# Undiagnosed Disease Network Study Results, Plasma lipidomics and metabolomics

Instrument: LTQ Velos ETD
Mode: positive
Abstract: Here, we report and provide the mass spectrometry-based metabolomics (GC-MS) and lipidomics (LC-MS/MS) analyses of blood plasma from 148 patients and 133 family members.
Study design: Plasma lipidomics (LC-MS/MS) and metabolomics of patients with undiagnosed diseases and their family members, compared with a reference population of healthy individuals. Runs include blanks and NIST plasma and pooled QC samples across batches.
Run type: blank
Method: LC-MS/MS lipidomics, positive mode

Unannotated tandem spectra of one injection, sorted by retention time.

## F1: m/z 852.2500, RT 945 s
817.129, 100; 357.014, 47; 355.020, 40; 356.087, 37; 815.959, 31; 447.122, 24; 505.074, 18; 281.037, 14; 371.038, 14; 373.170, 12; 504.023, 11; 266.987, 10; 579.040, 10; 430.044, 10; 445.057, 10; 503.075, 9; 372.012, 9; 431.134, 8

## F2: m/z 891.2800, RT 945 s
831.571, 100; 806.847, 81; 873.139, 68; 813.686, 56; 658.925, 49; 872.336, 47; 721.411, 46; 855.005, 45; 873.953, 42; 401.205, 40; 756.009, 36; 661.333, 35; 359.101, 32; 828.339, 31; 357.366, 31; 571.461, 29; 817.388, 28; 601.414, 27

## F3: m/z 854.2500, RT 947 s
818.676, 100; 819.297, 97; 357.168, 51; 836.540, 34; 769.179, 28; 356.157, 27; 358.980, 25; 505.229, 24; 447.161, 23; 837.533, 21; 835.600, 21; 358.279, 19; 373.203, 19; 580.384, 17; 283.216, 15; 433.093, 15; 267.988, 14; 769.917, 13

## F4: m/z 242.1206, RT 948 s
224.188, 100; 182.185, 33; 223.212, 22; 225.095, 19; 183.027, 14; 112.030, 13; 197.248, 12; 199.909, 11; 142.829, 11; 109.083, 8; 195.955, 8; 200.953, 7; 181.191, 7; 214.208, 7; 168.161, 7; 184.124, 6; 194.123, 6; 180.168, 6

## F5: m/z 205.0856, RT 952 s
205.086, 100; 105.074, 8

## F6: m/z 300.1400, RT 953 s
283.152, 100; 282.101, 29; 241.223, 18; 122.960, 12; 125.093, 9; 240.064, 9; 222.020, 8; 186.124, 8; 198.976, 8; 143.928, 7; 160.003, 5; 268.196, 5; 179.050, 5; 238.973, 5; 265.123, 5; 212.084, 5; 205.063, 4; 242.232, 3

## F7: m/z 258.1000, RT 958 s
241.156, 100; 240.021, 66; 212.009, 26; 202.180, 17; 199.932, 14; 198.067, 12; 183.069, 9; 229.104, 8; 258.104, 8; 195.120, 8; 230.057, 8; 199.129, 7; 220.223, 7; 213.054, 6; 180.198, 5; 209.238, 4; 223.062, 4; 116.103, 4

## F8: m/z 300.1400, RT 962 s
283.217, 100; 241.022, 34; 223.126, 30; 282.204, 26; 272.022, 21; 239.155, 19; 239.999, 17; 168.109, 14; 197.095, 13; 211.117, 12; 258.271, 11; 106.044, 11; 214.967, 10; 174.199, 9; 156.032, 8; 175.182, 6; 114.012, 6; 199.131, 6

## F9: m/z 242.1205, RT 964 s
224.076, 100; 225.129, 38; 182.080, 29; 214.134, 16; 207.245, 12; 200.074, 9; 126.057, 8; 133.831, 6; 98.115, 5; 125.103, 5; 164.063, 5; 172.153, 5; 140.026, 4; 180.993, 3; 159.992, 3; 225.949, 3; 170.042, 3; 197.094, 3

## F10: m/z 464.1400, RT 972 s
343.016, 100; 361.026, 62; 431.089, 33; 341.018, 24; 149.045, 22; 342.019, 16; 360.026, 10; 151.042, 9; 359.029, 8; 306.073, 6; 192.817, 6; 148.992, 6; 256.143, 6; 300.077, 5; 418.045, 5; 188.223, 5; 98.006, 5

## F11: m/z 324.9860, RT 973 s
307.137, 100; 306.094, 25; 265.159, 25; 267.278, 23; 279.177, 17; 289.244, 14; 237.054, 12; 264.192, 9; 122.970, 8; 127.117, 8; 261.294, 8; 137.088, 8; 211.157, 7; 307.973, 7; 165.039, 7; 263.024, 7; 293.114, 7; 282.127, 6

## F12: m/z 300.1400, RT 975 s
283.178, 100; 282.176, 75; 114.093, 22; 186.132, 20; 106.111, 18; 265.087, 17; 117.125, 16; 272.106, 16; 199.238, 13; 152.006, 10; 241.971, 10; 200.051, 10; 115.089, 9; 101.007, 8; 240.949, 7; 70.076, 7; 163.937, 7; 139.999, 7

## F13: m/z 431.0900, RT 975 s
343.015, 100; 361.026, 70; 149.045, 31; 342.018, 16; 341.018, 16; 359.029, 14; 360.029, 12; 431.087, 12; 151.042, 9; 98.984, 9; 147.066, 8; 326.984, 7; 150.044, 4; 225.042, 4; 167.055, 4; 311.294, 3; 227.040, 2; 371.162, 2

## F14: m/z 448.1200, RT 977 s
344.016, 100; 362.026, 79; 343.016, 35; 361.026, 30; 149.045, 27; 342.020, 23; 360.028, 16; 370.193, 13; 328.832, 13; 327.982, 10; 150.045, 9; 147.065, 8; 107.967, 8; 149.062, 7; 90.988, 6; 330.809, 5; 322.303, 5; 144.145, 5

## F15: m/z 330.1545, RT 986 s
207.218, 100; 313.191, 33; 312.282, 26; 272.175, 19; 268.250, 19; 186.044, 16; 244.875, 9; 254.130, 8; 255.197, 7; 256.251, 7; 270.163, 7; 295.265, 6; 258.066, 5; 123.105, 4; 272.934, 4; 99.033, 4; 145.123, 4; 222.118, 3

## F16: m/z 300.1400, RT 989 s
283.202, 100; 282.310, 41; 240.762, 15; 127.109, 11; 123.053, 11; 239.835, 10; 261.898, 9; 168.091, 9; 208.058, 9; 257.154, 7; 172.169, 5; 164.846, 5; 230.123, 5; 216.193, 4; 214.172, 4; 258.947, 4; 139.948, 4; 255.179, 4

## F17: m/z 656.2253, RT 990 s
607.085, 100; 236.990, 20; 606.411, 10; 311.022, 4; 370.974, 3; 444.987, 2; 355.083, 2; 385.106, 1; 605.128, 1

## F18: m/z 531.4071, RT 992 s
345.141, 100; 513.277, 40; 273.104, 39; 291.099, 29; 111.035, 7; 167.079, 4; 185.066, 4; 125.081, 2; 363.174, 2; 471.178, 2; 122.944, 1; 473.314, 1; 255.137, 1; 104.970, 1; 97.017, 1

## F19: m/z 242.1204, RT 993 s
224.058, 100; 182.115, 55; 225.100, 47; 196.188, 38; 170.014, 17; 184.164, 14; 183.086, 12; 134.092, 12; 197.093, 10; 223.078, 9; 198.830, 8; 110.126, 8; 193.203, 7; 125.999, 7; 179.122, 7; 226.130, 5; 200.112, 5; 83.042, 5

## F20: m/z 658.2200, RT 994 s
237.079, 100; 239.076, 40; 238.080, 29; 163.061, 7; 311.098, 6; 313.095, 4; 133.086, 4; 312.099, 3; 227.202, 3; 615.413, 3; 238.809, 1; 430.003, 1; 281.052, 1; 243.959, 1; 164.060, 1; 371.845, 1; 299.851, 1; 105.054, 1

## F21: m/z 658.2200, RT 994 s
609.121, 100; 641.423, 18; 237.084, 11; 459.325, 7; 239.083, 7; 640.565, 6; 608.061, 6; 639.752, 4; 238.055, 3; 572.874, 2; 373.185, 2; 495.489, 2; 313.143, 2; 227.248, 1; 371.260, 1; 573.814, 1; 357.141, 1; 311.169, 1

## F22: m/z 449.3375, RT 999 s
328.834, 100; 123.116, 35; 431.351, 27; 95.085, 24; 109.100, 21; 306.001, 20; 391.126, 19; 145.138, 17; 279.855, 17; 315.250, 16; 415.888, 16; 311.186, 15; 238.913, 14

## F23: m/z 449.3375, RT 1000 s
431.218, 100; 389.292, 27; 413.379, 18; 433.165, 14; 349.357, 12; 432.319, 11; 335.149, 11; 391.379, 10; 441.009, 10; 371.316, 8; 403.454, 7; 367.107, 7; 141.087, 7; 364.975, 7; 309.123, 6; 440.210, 6; 422.106, 6; 361.286, 6

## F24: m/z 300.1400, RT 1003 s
283.191, 100; 282.308, 81; 181.170, 41; 212.258, 39; 258.266, 30; 109.077, 24; 226.120, 22; 245.181, 15; 248.181, 15; 110.999, 15; 165.099, 15; 254.046, 15; 129.059, 13; 95.093, 13; 154.833, 12; 172.161, 12; 80.976, 12; 255.122, 12

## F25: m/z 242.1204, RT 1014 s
224.147, 100; 181.902, 75; 225.189, 43; 200.197, 27; 183.021, 23; 206.073, 20; 197.217, 19; 111.091, 15; 169.146, 12; 196.134, 11; 214.212, 11; 223.269, 9; 198.200, 8; 121.890, 8; 150.050, 7; 201.076, 7; 168.070, 7; 195.175, 5

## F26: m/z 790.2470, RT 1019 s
355.070, 100; 237.080, 72; 341.018, 42; 281.051, 40; 285.010, 35; 359.029, 34; 299.062, 27; 149.045, 16; 266.999, 14; 223.064, 13; 429.088, 12; 225.043, 10; 415.037, 9; 221.085, 7; 371.100, 5; 147.066, 4; 207.032, 4; 311.098, 4

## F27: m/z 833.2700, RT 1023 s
815.649, 100; 773.330, 64; 814.684, 58; 816.703, 55; 747.968, 48; 749.034, 43; 355.102, 38; 759.320, 32; 770.450, 27; 709.953, 23; 268.102, 20; 265.219, 20; 761.617, 19; 268.907, 19; 523.538, 18; 671.592, 17; 588.433, 16; 503.430, 16

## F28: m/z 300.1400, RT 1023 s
283.062, 100; 282.162, 45; 242.072, 13; 153.016, 12; 265.148, 12; 212.236, 9; 256.104, 8; 114.091, 8; 258.179, 8; 254.187, 8; 97.983, 7; 247.263, 6; 223.037, 5; 227.178, 4; 109.050, 4; 143.880, 4; 202.221, 3; 167.849, 3

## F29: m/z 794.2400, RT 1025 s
745.096, 100; 505.075, 61; 507.096, 44; 759.236, 36; 431.156, 33; 506.078, 30; 282.991, 22; 357.089, 20; 433.106, 17; 743.859, 17; 280.967, 14; 373.142, 13; 709.139, 13; 504.074, 12; 429.191, 11; 432.090, 11; 430.047, 11; 282.125, 10

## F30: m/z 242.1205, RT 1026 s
224.225, 100; 182.055, 25; 141.855, 15; 109.032, 8; 223.108, 8; 200.065, 7; 181.178, 7; 183.113, 5; 98.023, 5; 225.215, 5; 81.022, 5; 154.197, 5; 207.151, 4; 165.026, 3; 169.192, 3; 93.042, 3; 152.995, 3; 184.115, 2
